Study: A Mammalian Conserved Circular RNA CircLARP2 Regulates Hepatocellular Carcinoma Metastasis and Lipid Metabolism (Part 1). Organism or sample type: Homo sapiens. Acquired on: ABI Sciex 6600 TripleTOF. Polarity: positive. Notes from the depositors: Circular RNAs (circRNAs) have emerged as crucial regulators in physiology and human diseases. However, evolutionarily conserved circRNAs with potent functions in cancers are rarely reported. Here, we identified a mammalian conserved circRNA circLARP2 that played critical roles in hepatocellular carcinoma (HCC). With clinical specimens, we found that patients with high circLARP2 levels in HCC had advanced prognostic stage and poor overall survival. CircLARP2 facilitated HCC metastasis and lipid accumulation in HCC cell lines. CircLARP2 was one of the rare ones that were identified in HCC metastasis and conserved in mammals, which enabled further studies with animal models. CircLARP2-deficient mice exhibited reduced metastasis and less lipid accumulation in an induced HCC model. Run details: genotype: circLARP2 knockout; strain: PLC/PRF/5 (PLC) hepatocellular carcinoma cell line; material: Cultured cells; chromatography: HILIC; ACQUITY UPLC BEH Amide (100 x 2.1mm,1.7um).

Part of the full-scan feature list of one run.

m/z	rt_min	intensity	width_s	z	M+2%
944.863	17.33	8.4e6	10	-	-
1002.845	17.33	2.8e6	23	-	-
547.471	17.34	1.4e7	15	1	-
629.549	17.34	1.1e7	9	1	-
1736.489	17.34	3.8e6	4	1	-
1434.037	17.34	3.4e6	5	-	-
217.106	17.34	2.1e6	14	-	-
984.893	17.36	4.1e6	6	1	-
958.823	17.36	2.6e6	5	-	-
895.713	17.37	1.3e7	7	1	-
883.773	17.37	1.1e7	9	1	-
938.815	17.37	9.6e6	9	1	-
964.830	17.37	5.6e6	10	1	58
894.790	17.37	3.4e6	3	-	-
1447.034	17.37	2.5e6	3	-	-
1105.959	17.37	2.3e6	6	-	-
742.648	17.38	2.2e7	5	1	16
921.730	17.38	7.5e6	5	1	-
269.210	17.38	2.5e6	3	-	-
627.533	17.39	2.0e7	8	1	-
910.843	17.39	3.6e6	4	-	-
1101.924	17.39	3.2e6	4	-	-
804.742	17.39	2.8e6	5	-	-
990.845	17.39	2.7e6	8	-	-
981.786	17.39	2.7e6	3	-	-
956.773	17.39	2.5e6	3	-	-
609.523	17.39	2.0e6	3	-	-
655.563	17.39	2.0e6	5	-	-
1075.909	17.39	1.9e6	3	-	-
1725.494	17.39	1.9e6	3	-	-
1457.022	17.39	1.9e6	4	-	-
954.841	17.40	2.6e7	11	1	24
931.770	17.40	1.6e7	5	-	-
747.603	17.40	1.1e7	4	1	-
573.487	17.40	6.3e6	16	1	-
984.835	17.40	3.8e6	5	1	-
960.834	17.40	3.6e6	5	-	-
830.758	17.40	3.2e6	6	-	-
786.598	17.40	2.8e6	10	-	-
721.588	17.41	7.0e6	3	1	-
937.759	17.41	5.8e6	4	1	-
834.787	17.41	5.5e6	8	-	-
857.698	17.41	4.7e6	5	1	-
856.773	17.41	3.9e6	10	1	-
820.738	17.41	2.5e6	8	-	-
932.810	17.42	2.6e7	5	1	-
561.523	17.42	2.1e7	9	1	-
617.549	17.42	1.9e7	6	1	13
780.742	17.42	1.7e7	5	1	23
911.744	17.42	1.3e7	5	1	-
883.716	17.42	1.0e7	6	1	-
815.707	17.42	9.0e6	6	1	-
946.877	17.42	7.5e6	5	-	-
481.461	17.42	6.7e6	5	1	-
716.632	17.42	6.6e6	4	1	-
885.728	17.42	6.4e6	6	1	-
811.713	17.42	6.2e6	7	1	-
785.698	17.42	6.2e6	5	1	-
920.860	17.42	5.3e6	4	-	-
910.733	17.42	4.4e6	5	-	-
909.729	17.42	4.0e6	7	-	-
910.797	17.42	3.9e6	6	-	-
871.774	17.42	3.6e6	7	-	-
763.715	17.42	2.8e6	4	-	-
509.456	17.42	2.7e6	8	-	-
637.554	17.42	1.9e6	3	-	-
507.476	17.43	1.3e7	5	1	-
521.455	17.43	1.1e7	15	-	-
846.759	17.43	3.7e6	5	-	-
789.731	17.43	3.7e6	6	1	-
533.492	17.43	3.3e6	9	-	-
536.475	17.43	3.0e6	7	-	-
880.776	17.45	2.7e7	5	1	-
806.758	17.45	2.2e7	7	1	-
509.492	17.45	2.1e7	6	1	10
679.564	17.45	4.5e6	7	-	-
991.918	17.45	2.2e7	5	1	31
243.210	17.45	1.9e7	6	1	-
229.195	17.45	1.1e7	6	-	-
203.179	17.45	8.1e6	6	-	-
653.549	17.45	6.7e6	10	-	-
313.288	17.45	6.0e6	6	1	-
219.210	17.45	5.0e6	3	-	-
245.226	17.45	4.6e6	5	-	-
754.726	17.45	3.9e6	5	1	-
845.758	17.45	3.8e6	6	-	-
1246.141	17.45	3.8e6	4	1	-
835.791	17.45	3.4e6	7	-	-
621.486	17.45	2.5e6	4	-	-
221.226	17.45	2.2e6	6	-	-
534.495	17.45	2.2e6	7	-	-
381.350	17.45	2.2e6	6	-	-
257.226	17.47	1.7e7	6	1	-
259.241	17.47	1.6e7	5	1	-
287.273	17.47	1.4e7	6	1	-
215.179	17.47	1.1e7	6	-	-
367.335	17.47	1.1e7	6	1	-
1211.139	17.47	1.1e7	4	1	55
273.257	17.47	7.5e6	5	1	-
201.163	17.47	7.5e6	6	-	-
